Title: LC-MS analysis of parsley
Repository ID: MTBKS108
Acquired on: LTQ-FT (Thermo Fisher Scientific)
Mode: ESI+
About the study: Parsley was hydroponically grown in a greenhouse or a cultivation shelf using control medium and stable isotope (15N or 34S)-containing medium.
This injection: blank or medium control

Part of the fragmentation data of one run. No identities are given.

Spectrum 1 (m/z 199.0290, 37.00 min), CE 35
"ProductMz","Relative intensity"
"69.0279","14"
"78.8974","8"
"81.0797","12"
"82.9196","25"
"93.0259","11"
"94.9913","13"
"97.0219","20"
"100.0419","6"
"107.0274","11"
"110.9527","14"
"114.0575","8"
"121.0536","12"
"157.9957","100"
"181.0838","9"

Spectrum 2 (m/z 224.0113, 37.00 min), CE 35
"ProductMz","Relative intensity"
"151.8938","15"
"153.1427","18"
"182.9296","100"
"193.0495","4"
"207.1849","9"
"208.1717","12"

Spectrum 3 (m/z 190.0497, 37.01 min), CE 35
"ProductMz","Relative intensity"
"149.0073","100"
"162.1330","10"
"172.0503","16"

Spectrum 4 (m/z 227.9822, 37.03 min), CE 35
"ProductMz","Relative intensity"
"186.8545","100"
"210.1626","4"

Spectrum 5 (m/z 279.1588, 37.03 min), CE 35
"ProductMz","Relative intensity"
"148.9710","28"
"167.0459","11"
"204.2532","10"
"204.9190","100"
"232.9591","3"
"237.9351","4"
"243.1996","4"
"261.1692","11"

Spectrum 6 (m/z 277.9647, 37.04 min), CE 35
"ProductMz","Relative intensity"
"146.8542","5"
"172.0845","4"
"203.1677","4"
"204.0218","4"
"214.8832","6"
"231.2632","9"
"232.2451","10"
"235.2540","100"
"236.9964","81"
"248.1777","3"
"249.2430","5"
"259.2488","22"
"260.0774","45"

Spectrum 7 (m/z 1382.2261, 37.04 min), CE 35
"ProductMz","Relative intensity"
"1363.5446","100"

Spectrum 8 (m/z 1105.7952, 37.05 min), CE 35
"ProductMz","Relative intensity"
"764.7625","18"
"813.0421","70"
"975.5352","79"
"999.8237","18"
"1012.4071","100"
"1020.3752","97"
"1036.8081","68"
"1069.5531","81"
"1090.4742","75"

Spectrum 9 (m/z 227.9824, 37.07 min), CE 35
"ProductMz","Relative intensity"
"186.8405","100"
"210.0738","4"

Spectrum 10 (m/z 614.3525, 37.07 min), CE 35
"ProductMz","Relative intensity"
"313.8785","16"
"329.4083","38"
"471.5421","15"
"521.1205","20"
"551.4063","45"
"554.8458","19"
"568.2533","52"
"570.7596","17"
"576.6561","20"
"588.7455","23"
"590.3297","13"
"596.0932","100"
"597.2416","13"
"605.5434","30"

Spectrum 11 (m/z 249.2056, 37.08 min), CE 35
"ProductMz","Relative intensity"
"101.0605","5"
"114.9563","29"
"116.9881","11"
"133.0877","4"
"172.9666","100"
"175.0345","9"
"189.0987","3"
"192.9827","6"
"207.9685","5"
"221.0530","6"
"231.0798","18"

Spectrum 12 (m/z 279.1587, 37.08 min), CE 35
"ProductMz","Relative intensity"
"148.9278","32"
"167.0330","13"
"204.1758","5"
"204.9374","100"
"237.8488","4"
"261.1119","6"

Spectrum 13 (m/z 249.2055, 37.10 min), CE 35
"ProductMz","Relative intensity"
"101.0001","4"
"114.9317","36"
"116.9997","11"
"133.0930","3"
"173.1429","100"
"175.0733","7"
"193.0823","4"
"203.1767","6"
"205.0276","3"
"208.0800","8"
"209.0315","4"
"231.1296","18"

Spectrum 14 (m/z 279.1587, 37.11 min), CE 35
"ProductMz","Relative intensity"
"149.0456","40"
"166.9597","15"
"204.9823","100"
"237.1682","3"
"238.0289","5"
"261.0718","16"

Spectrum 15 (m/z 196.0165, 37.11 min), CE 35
"ProductMz","Relative intensity"
"110.0580","7"
"138.0876","100"
"139.0307","23"
"151.1546","4"
"151.9227","5"
"154.9306","90"
"177.0495","4"
"178.2154","11"

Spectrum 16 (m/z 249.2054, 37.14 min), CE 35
"ProductMz","Relative intensity"
"100.9521","6"
"114.8782","37"
"116.9056","12"
"173.0547","100"
"174.8561","12"
"190.8537","4"
"193.2424","6"
"208.0375","6"
"221.0340","5"
"231.0765","17"

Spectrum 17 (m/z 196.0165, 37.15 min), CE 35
"ProductMz","Relative intensity"
"110.0203","4"
"133.1344","4"
"138.0818","100"
"151.1037","7"
"151.9364","7"
"154.8636","62"
"168.1044","3"
"177.2142","6"
"178.1226","6"

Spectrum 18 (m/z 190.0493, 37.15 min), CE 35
"ProductMz","Relative intensity"
"148.8811","100"
"172.0016","26"

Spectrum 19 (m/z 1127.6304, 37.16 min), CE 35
"ProductMz","Relative intensity"
"1100.7922","100"
"1107.9105","50"
"1120.5923","37"

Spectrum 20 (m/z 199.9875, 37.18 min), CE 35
"ProductMz","Relative intensity"
"158.8817","100"

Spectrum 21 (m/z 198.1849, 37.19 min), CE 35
"ProductMz","Relative intensity"
"68.9275","41"
"81.0505","56"
"82.9413","86"
"85.9590","27"
"93.0524","42"
"95.0159","44"
"96.9387","100"
"100.0498","32"
"106.9717","54"
"111.0957","32"
"113.9728","34"
"121.0622","57"
"157.0033","100"
"179.9938","31"

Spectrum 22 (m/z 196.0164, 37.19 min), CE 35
"ProductMz","Relative intensity"
"110.0216","5"
"137.9564","100"
"139.1047","17"
"152.0448","5"
"154.9395","80"
"163.0222","3"
"178.1450","8"
"184.1090","4"

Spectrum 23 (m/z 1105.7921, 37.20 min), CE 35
"ProductMz","Relative intensity"
"890.2118","29"
"1031.8157","72"
"1038.8370","100"
"1087.0493","39"

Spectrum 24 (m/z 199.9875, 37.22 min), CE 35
"ProductMz","Relative intensity"
"158.9320","100"

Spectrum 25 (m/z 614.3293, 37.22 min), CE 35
"ProductMz","Relative intensity"
"405.9615","16"
"489.8178","9"
"541.9507","11"
"554.6820","21"
"568.0048","34"
"571.1461","51"
"574.0920","100"
"586.0006","18"
"591.3486","10"
"594.8354","19"
"595.6172","8"
"596.5020","75"
"597.6428","8"
"601.0161","65"

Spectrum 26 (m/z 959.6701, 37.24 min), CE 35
"ProductMz","Relative intensity"
"823.5297","18"
"902.0263","36"
"913.7845","14"
"923.9264","16"
"927.0878","60"
"941.7570","100"
"942.5383","9"
"950.5342","10"

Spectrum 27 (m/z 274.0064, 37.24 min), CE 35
"ProductMz","Relative intensity"
"121.0696","21"
"127.8517","26"
"148.9975","23"
"185.1269","38"
"201.1371","27"
"202.2084","22"
"204.2510","23"
"230.2687","24"
"232.1345","26"
"233.1254","77"
"251.1107","20"
"253.1136","44"
"255.2942","87"
"256.2663","100"

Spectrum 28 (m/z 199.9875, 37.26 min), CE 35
"ProductMz","Relative intensity"
"158.8609","100"

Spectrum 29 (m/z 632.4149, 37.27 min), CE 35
"ProductMz","Relative intensity"
"207.1463","15"
"209.1516","12"
"263.1379","30"
"301.2570","22"
"475.2458","12"
"486.2986","16"
"511.5494","13"
"559.5933","22"
"569.4664","15"
"586.0253","24"
"604.0704","15"
"606.7123","24"
"614.4737","100"
"622.8513","11"

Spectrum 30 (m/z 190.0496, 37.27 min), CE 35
"ProductMz","Relative intensity"
"148.8713","100"
"162.1712","4"
"172.1183","24"
"173.0153","5"

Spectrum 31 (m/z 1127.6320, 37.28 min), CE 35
"ProductMz","Relative intensity"
"803.9938","100"

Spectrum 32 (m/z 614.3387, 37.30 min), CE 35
"ProductMz","Relative intensity"
"231.2044","34"
"265.1809","48"
"503.5899","27"
"518.2928","18"
"521.4032","26"
"539.4074","53"
"562.9689","85"
"568.1027","18"
"590.1894","23"
"591.4674","48"
"593.1697","15"
"595.7504","55"
"596.6324","100"
"599.9995","40"

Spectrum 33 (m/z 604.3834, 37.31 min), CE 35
"ProductMz","Relative intensity"
"177.0977","21"
"207.0919","73"
"262.9669","39"
"429.3055","6"
"474.7433","100"
"475.3496","46"
"530.8159","47"
"542.9772","6"
"557.9624","15"
"561.2528","12"
"568.4396","19"
"586.1442","8"
"586.9535","17"
"590.4295","18"

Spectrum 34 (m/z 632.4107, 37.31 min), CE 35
"ProductMz","Relative intensity"
"207.1986","72"
"263.0266","25"
"474.9067","22"
"507.7515","26"
"530.4283","36"
"565.2053","26"
"578.1325","32"
"586.0773","33"
"591.0289","36"
"596.5008","20"
"611.5481","22"
"613.9820","94"
"615.0048","45"
"623.6641","100"

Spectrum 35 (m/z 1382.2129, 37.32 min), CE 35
"ProductMz","Relative intensity"
"1372.2385","100"

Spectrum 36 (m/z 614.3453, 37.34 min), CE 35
"ProductMz","Relative intensity"
"228.8797","16"
"286.2079","21"
"372.4420","15"
"472.4330","18"
"481.2333","18"
"553.1303","21"
"561.0292","22"
"568.2211","67"
"577.4610","29"
"595.7276","76"
"596.3659","98"
"597.1688","100"
"598.9769","25"
"600.3774","57"

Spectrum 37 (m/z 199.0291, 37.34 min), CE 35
"ProductMz","Relative intensity"
"69.0480","13"
"81.0279","9"
"82.9007","25"
"93.0576","9"
"95.0840","11"
"96.9980","23"
"100.0071","8"
"107.0510","14"
"111.0969","15"
"113.9993","8"
"120.9667","14"
"128.0979","8"
"157.9408","100"
"181.0824","7"

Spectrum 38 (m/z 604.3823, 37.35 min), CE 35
"ProductMz","Relative intensity"
"176.9623","23"
"207.1972","86"
"263.1772","87"
"445.7305","29"
"474.4432","46"
"475.1255","100"
"530.9422","55"
"541.4835","12"
"563.0869","21"
"567.9578","20"
"574.2852","15"
"574.9179","35"
"586.9577","20"
"588.9558","17"

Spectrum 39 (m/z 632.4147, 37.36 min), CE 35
"ProductMz","Relative intensity"
"207.0253","84"
"262.9396","37"
"459.9886","21"
"475.2372","59"
"533.1492","22"
"542.3671","25"
"568.6811","30"
"578.2538","33"
"587.2441","32"
"588.9123","37"
"595.7520","59"
"610.7727","67"
"613.9763","100"
"629.8965","27"

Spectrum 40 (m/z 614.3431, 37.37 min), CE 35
"ProductMz","Relative intensity"
"265.2812","19"
"286.0490","20"
"306.9455","28"
"332.9737","22"
"487.3093","30"
"542.1544","16"
"568.0595","61"
"572.6080","35"
"577.4237","16"
"579.1278","36"
"585.6340","61"
"594.4153","87"
"596.2810","48"
"597.3887","100"

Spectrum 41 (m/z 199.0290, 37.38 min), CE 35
"ProductMz","Relative intensity"
"68.9966","8"
"81.0337","14"
"82.9820","21"
"93.0824","8"
"95.0864","8"
"97.0217","20"
"99.9380","9"
"107.0255","12"
"111.0940","14"
"114.1131","10"
"121.1328","10"
"127.9423","7"
"157.8974","100"
"181.0658","11"

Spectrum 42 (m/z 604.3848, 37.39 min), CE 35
"ProductMz","Relative intensity"
"177.1502","8"
"207.1305","37"
"263.1949","59"
"429.5182","6"
"437.2588","21"
"474.9985","100"
"482.7756","7"
"502.4019","5"
"531.1862","16"
"558.7162","6"
"562.1800","5"
"585.8611","7"
"586.7251","5"
"596.0644","6"

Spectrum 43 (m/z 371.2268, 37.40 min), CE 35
"ProductMz","Relative intensity"
"133.0971","100"
"146.9440","11"
"177.1306","81"
"221.1711","11"
"240.8942","18"
"265.1927","26"
"283.2970","32"
"307.2328","13"
"325.2666","12"
"327.3100","37"
"342.1524","17"
"352.4285","54"
"353.3363","58"
"355.1796","21"

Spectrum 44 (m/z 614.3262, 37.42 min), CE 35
"ProductMz","Relative intensity"
"357.2450","13"
"500.8765","11"
"524.1210","13"
"541.9257","23"
"569.9008","33"
"570.5224","16"
"572.6315","11"
"574.2633","42"
"577.8066","17"
"595.0404","14"
"596.2208","100"
"597.1375","50"
"602.4590","33"
"606.0181","28"

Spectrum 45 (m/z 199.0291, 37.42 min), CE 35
"ProductMz","Relative intensity"
"69.0261","13"
"79.0281","5"
"81.0638","13"
"83.0290","23"
"92.9938","8"
"94.9991","9"
"97.1001","23"
"100.1125","9"
"107.0912","12"
"111.0778","15"
"114.0714","6"
"121.0194","12"
"128.0413","4"
"157.9271","100"

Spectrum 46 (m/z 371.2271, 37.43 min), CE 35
"ProductMz","Relative intensity"
"133.0564","100"
"177.0433","67"
"195.0384","10"
"221.0789","15"
"259.0883","25"
"283.2148","37"
"311.0451","10"
"324.9200","22"
"327.1758","40"
"329.7960","26"
"342.7156","11"
"352.3648","28"
"353.3011","66"
"355.0961","26"

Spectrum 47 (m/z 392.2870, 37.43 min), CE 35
"ProductMz","Relative intensity"
"148.9390","100"
"150.0333","64"
"167.0521","39"
"168.0592","14"
"279.1827","18"
"311.2067","14"
"313.1562","6"
"318.2509","8"
"329.2445","21"
"346.1773","11"
"351.0775","8"
"356.1191","17"
"374.4234","44"
"375.2813","11"

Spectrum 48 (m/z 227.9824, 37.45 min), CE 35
"ProductMz","Relative intensity"
"186.9610","100"
"210.1246","3"

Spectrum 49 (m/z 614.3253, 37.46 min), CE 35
"ProductMz","Relative intensity"
"335.6876","40"
"461.4784","40"
"481.5350","27"
"521.1463","41"
"570.7711","41"
"577.6667","43"
"581.0730","61"
"590.9965","24"
"595.4835","100"
"596.2679","73"
"597.5472","48"
"601.0901","23"
"604.5339","99"
"605.1608","34"

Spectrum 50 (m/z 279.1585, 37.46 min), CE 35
"ProductMz","Relative intensity"
"148.9560","27"
"166.9993","8"
"204.8961","100"
"238.0561","6"
"261.0982","10"

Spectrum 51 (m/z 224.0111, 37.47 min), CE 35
"ProductMz","Relative intensity"
"152.0917","14"
"153.0432","13"
"181.1789","4"
"182.8640","100"
"206.1253","12"
"207.1932","16"
"208.1989","9"
"215.0193","5"

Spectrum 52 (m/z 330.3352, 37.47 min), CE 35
"ProductMz","Relative intensity"
"102.1156","4"
"268.3301","7"
"286.3452","9"
"289.1403","7"
"312.3505","100"

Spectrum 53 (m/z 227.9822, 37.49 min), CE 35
"ProductMz","Relative intensity"
"186.8826","100"
"210.2129","9"

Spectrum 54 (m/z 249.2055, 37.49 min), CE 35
"ProductMz","Relative intensity"
"100.9835","7"
"114.9357","28"
"116.9818","16"
"132.8486","3"
"147.1317","3"
"173.0355","100"
"175.0538","9"
"203.1056","6"
"208.0337","4"
"221.1916","3"
"231.1202","10"

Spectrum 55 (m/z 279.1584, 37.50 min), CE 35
"ProductMz","Relative intensity"
"148.9451","23"
"166.9450","9"
"204.8647","100"
"237.1000","4"
"237.9509","5"
"261.0250","8"

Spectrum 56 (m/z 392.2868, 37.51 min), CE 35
"ProductMz","Relative intensity"
"149.0176","100"
"150.0285","82"
"167.0228","49"
"275.9605","8"
"279.8269","36"
"301.1411","7"
"311.2749","23"
"329.3444","11"
"351.0019","44"
"356.8053","8"
"361.9537","12"
"374.0768","84"
"375.2962","16"
"382.3900","22"

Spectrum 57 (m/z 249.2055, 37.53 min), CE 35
"ProductMz","Relative intensity"
"100.9438","7"
"114.8909","37"
"116.9149","12"
"173.0239","100"
"174.9777","5"
"202.9833","6"
"207.9614","6"
"221.0483","8"
"231.1643","15"

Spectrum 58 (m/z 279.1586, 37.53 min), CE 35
"ProductMz","Relative intensity"
"149.0128","41"
"166.9248","13"
"201.0598","3"
"205.0467","100"
"232.9460","4"
"237.9543","10"
"251.2245","4"
"261.1889","11"

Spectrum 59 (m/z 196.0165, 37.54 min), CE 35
"ProductMz","Relative intensity"
"109.9888","4"
"137.9937","100"
"139.0817","16"
"151.0436","9"
"151.9083","5"
"154.9381","89"
"163.1280","5"
"177.1091","3"
"178.0685","9"
"184.2010","4"

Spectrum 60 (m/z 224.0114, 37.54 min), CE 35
"ProductMz","Relative intensity"
"152.0595","8"
"153.1331","12"
"165.1048","4"
"167.1534","6"
"178.0200","5"
"180.1125","4"
"182.9799","100"
"196.0927","8"
"200.8100","8"
"205.1609","7"
"206.1355","13"
"207.0851","12"
"208.0200","9"
"209.9869","3"

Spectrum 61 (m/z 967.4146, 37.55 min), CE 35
"ProductMz","Relative intensity"
"819.4416","100"
"848.9287","41"
"884.1518","39"
"924.6306","56"
"949.7793","94"

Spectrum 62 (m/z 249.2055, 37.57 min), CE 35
"ProductMz","Relative intensity"
"101.0018","6"
"116.9168","15"
"172.9992","100"
"174.8902","14"
"193.0628","5"
"203.1149","5"
"208.0300","4"
"213.2080","3"
"221.1051","4"
"231.0472","11"

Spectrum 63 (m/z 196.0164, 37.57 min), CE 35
"ProductMz","Relative intensity"
"109.9140","4"
"137.9846","100"
"139.1308","15"
"152.1436","5"
"154.9031","86"
"177.1527","4"
"178.1589","6"

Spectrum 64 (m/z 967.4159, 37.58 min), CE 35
"ProductMz","Relative intensity"
"827.6998","25"
"834.7335","17"
"865.3241","100"
"883.2691","28"
"919.0939","11"
"926.6614","17"
"927.7640","13"
"930.4553","48"
"935.0341","42"
"948.7256","11"
"949.5625","55"
"953.3672","42"

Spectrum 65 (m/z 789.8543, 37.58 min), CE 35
"ProductMz","Relative intensity"
"562.6761","43"
"663.5172","58"
"673.2344","69"
"706.2715","32"
"710.0131","70"
"739.6400","26"
"746.7139","31"
"748.0867","37"
"749.9142","19"
"766.7780","58"
"772.4706","96"
"776.3063","100"

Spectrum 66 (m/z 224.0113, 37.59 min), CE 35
"ProductMz","Relative intensity"
"120.9481","4"
"146.9479","3"
"152.1371","8"
"153.1791","12"
"180.9851","6"
"182.9109","100"
"196.1299","6"
"200.8531","7"
"205.1221","11"
"207.1775","16"
"208.1641","10"
"209.0402","5"

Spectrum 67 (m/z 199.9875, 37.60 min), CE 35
"ProductMz","Relative intensity"
"158.9434","100"

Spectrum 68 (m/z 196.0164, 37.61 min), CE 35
"ProductMz","Relative intensity"
"110.0218","3"
"133.1370","4"
"138.0249","100"
"139.1355","13"
"151.0831","7"
"151.9924","4"
"153.0991","3"
"154.9470","85"
"168.0080","4"
"177.0776","4"
"178.0655","9"

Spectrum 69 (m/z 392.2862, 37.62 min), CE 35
"ProductMz","Relative intensity"
"148.9930","100"
"150.0792","38"
"167.0154","60"
"168.1145","13"
"267.0931","10"
"280.1459","69"
"329.0269","17"
"330.2375","16"
"347.2542","17"
"348.0676","13"
"364.1266","12"
"370.1502","17"
"374.1076","22"
"375.1154","30"

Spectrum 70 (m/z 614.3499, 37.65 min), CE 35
"ProductMz","Relative intensity"
"253.7589","8"
"295.3029","9"
"405.9683","15"
"469.7917","23"
"533.6797","7"
"538.8152","9"
"569.3983","16"
"570.5867","11"
"572.7295","38"
"587.1635","14"
"591.6133","7"
"596.1407","100"
"597.5484","20"
"604.7062","16"

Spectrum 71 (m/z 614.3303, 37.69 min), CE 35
"ProductMz","Relative intensity"
"226.0618","21"
"299.2792","29"
"508.8185","100"
"539.9181","17"
"567.9280","18"
"572.8552","57"
"577.7325","77"
"587.2634","23"
"593.5587","42"
"596.5222","71"
"597.2863","93"
"598.9707","18"
"599.5960","17"
"610.6277","37"

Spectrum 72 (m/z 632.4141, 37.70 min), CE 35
"ProductMz","Relative intensity"
"207.1589","100"
"260.9357","13"
"263.0091","24"
"309.1310","14"
"349.9095","51"
"573.0308","14"
"586.0994","37"
"587.1081","44"
"596.1638","38"
"610.2587","27"
"614.2446","67"
"615.4122","17"
"621.8812","21"
"626.7394","13"

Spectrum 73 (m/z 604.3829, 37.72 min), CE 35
"ProductMz","Relative intensity"
"177.0945","7"
"207.0422","55"
"263.1556","38"
"415.3401","5"
"474.9752","100"
"503.8086","12"
"505.3049","5"
"530.5650","15"
"531.4576","6"
"557.5336","5"
"562.8843","6"
"567.5662","15"
"586.5607","9"
"587.4854","9"

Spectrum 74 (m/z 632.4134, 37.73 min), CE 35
"ProductMz","Relative intensity"
"262.1092","24"
"263.0987","37"
"365.2042","32"
"508.1252","34"
"519.5328","54"
"583.2534","100"
"585.8779","64"
"588.7385","34"
"591.1120","68"
"605.0521","61"
"613.7562","59"
"614.3884","51"
"617.9435","57"
"624.3242","54"

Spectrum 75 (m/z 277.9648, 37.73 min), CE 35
"ProductMz","Relative intensity"
"201.2354","5"
"217.1484","4"
"231.9577","5"
"234.0089","5"
"235.2558","100"
"236.0240","20"
"236.9460","53"
"246.2167","5"
"249.1292","7"
"254.7597","12"
"259.0534","15"
"260.0522","15"
"268.0483","3"

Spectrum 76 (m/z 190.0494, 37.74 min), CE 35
"ProductMz","Relative intensity"
"144.0232","4"
"144.9453","5"
"147.9700","3"
"149.0077","100"
"166.8451","3"
"171.9954","29"

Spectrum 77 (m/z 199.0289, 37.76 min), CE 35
"ProductMz","Relative intensity"
"68.9962","9"
"79.0513","6"
"80.9882","12"
"83.0048","19"
"93.0435","8"
"94.9950","13"
"97.0180","22"
"100.1218","5"
"106.9313","18"
"111.0910","13"
"113.9661","10"
"121.1162","10"
"157.9898","100"
"181.1012","10"

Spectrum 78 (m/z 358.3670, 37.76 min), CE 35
"ProductMz","Relative intensity"
"106.0916","5"
"312.2571","5"
"317.0524","3"
"340.4044","100"

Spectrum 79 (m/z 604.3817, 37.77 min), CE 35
"ProductMz","Relative intensity"
"207.0686","83"
"263.2589","47"
"331.2672","10"
"474.8677","100"
"516.1874","8"
"531.1574","9"
"542.2534","16"
"543.8306","16"
"544.9616","9"
"560.6088","8"
"568.1697","12"
"586.0379","19"
"587.1677","15"
"595.5252","10"

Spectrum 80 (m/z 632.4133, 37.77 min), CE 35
"ProductMz","Relative intensity"
"217.0177","33"
"218.1503","32"
"263.2028","100"
"573.3420","30"
"573.9572","35"
"586.8724","73"
"591.6930","36"
"592.4875","49"
"602.8486","30"
"603.5262","46"
"613.5526","27"
"614.5768","31"
"617.6927","47"
"621.0565","76"

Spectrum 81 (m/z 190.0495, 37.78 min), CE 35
"ProductMz","Relative intensity"
"148.9941","100"
"167.1548","4"
"172.0080","28"

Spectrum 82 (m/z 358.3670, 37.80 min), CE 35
"ProductMz","Relative intensity"
"101.9949","19"
"106.0525","93"
"242.0538","10"
"269.2976","15"
"275.0924","9"
"297.9876","18"
"298.6954","11"
"312.3831","100"
"316.9595","92"
"317.8564","14"
"330.3384","21"
"343.1477","16"
"349.2962","16"
"354.2082","15"

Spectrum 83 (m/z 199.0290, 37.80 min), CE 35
"ProductMz","Relative intensity"
"69.0614","13"
"81.0994","7"
"83.0544","17"
"92.9942","10"
"95.1198","11"
"96.8663","22"
"100.0919","7"
"107.1068","16"
"111.0600","15"
"114.0853","7"
"120.9630","16"
"128.1212","7"
"157.9614","100"
"181.1395","8"

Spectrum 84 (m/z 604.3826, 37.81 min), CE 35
"ProductMz","Relative intensity"
"177.2175","12"
"207.1799","55"
"263.1646","50"
"473.8994","22"
"475.0401","100"
"530.7918","57"
"538.2005","11"
"544.6836","7"
"559.0977","11"
"560.6096","18"
"567.8558","10"
"576.9545","4"
"585.8836","16"
"586.6142","21"

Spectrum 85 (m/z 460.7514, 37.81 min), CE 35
"ProductMz","Relative intensity"
"310.1432","13"
"324.8380","10"
"331.9889","15"
"393.1838","11"
"414.0390","12"
"415.1974","26"
"419.1664","100"
"419.8676","14"
"424.9773","13"
"428.9633","17"
"432.9220","10"
"436.7718","14"
"442.8700","80"
"445.4582","17"

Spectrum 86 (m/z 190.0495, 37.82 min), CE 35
"ProductMz","Relative intensity"
"144.1816","4"
"148.9377","100"
"162.1211","4"
"166.8896","4"
"171.8930","31"

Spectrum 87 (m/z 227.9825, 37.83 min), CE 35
"ProductMz","Relative intensity"
"186.9449","100"
"210.1759","5"

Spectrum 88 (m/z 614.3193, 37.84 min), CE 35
"ProductMz","Relative intensity"
"381.4346","11"
"398.8956","70"
"458.2536","21"
"464.7682","13"
"508.5430","16"
"531.9724","21"
"537.8605","20"
"541.9577","29"
"551.9954","16"
"567.6080","48"
"572.0455","24"
"596.0298","100"
"596.8018","61"
"597.7336","21"

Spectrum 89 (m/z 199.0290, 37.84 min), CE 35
"ProductMz","Relative intensity"
"68.9462","13"
"80.9941","14"
"82.9937","25"
"93.0150","12"
"95.0018","13"
"97.0659","27"
"100.1051","9"
"107.0567","11"
"111.0523","16"
"114.0804","9"
"121.0303","13"
"128.1039","8"
"157.9968","100"
"181.1994","8"

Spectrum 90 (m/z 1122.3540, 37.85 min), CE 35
"ProductMz","Relative intensity"
"391.7644","3"
"666.0134","13"
"766.2566","4"
"778.0569","11"
"779.2912","5"
"790.2687","3"
"858.1893","4"
"878.0858","21"
"879.1166","17"
"890.0604","20"
"890.8741","5"
"990.2134","100"
"991.1603","16"

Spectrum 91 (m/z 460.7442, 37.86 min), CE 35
"ProductMz","Relative intensity"
"301.2547","10"
"361.2394","14"
"401.7006","10"
"414.0630","65"
"415.1969","52"
"415.8815","14"
"417.3049","11"
"419.1868","100"
"424.1425","13"
"441.2316","20"
"442.0171","75"
"443.3317","42"
"444.2896","16"
"446.0391","23"
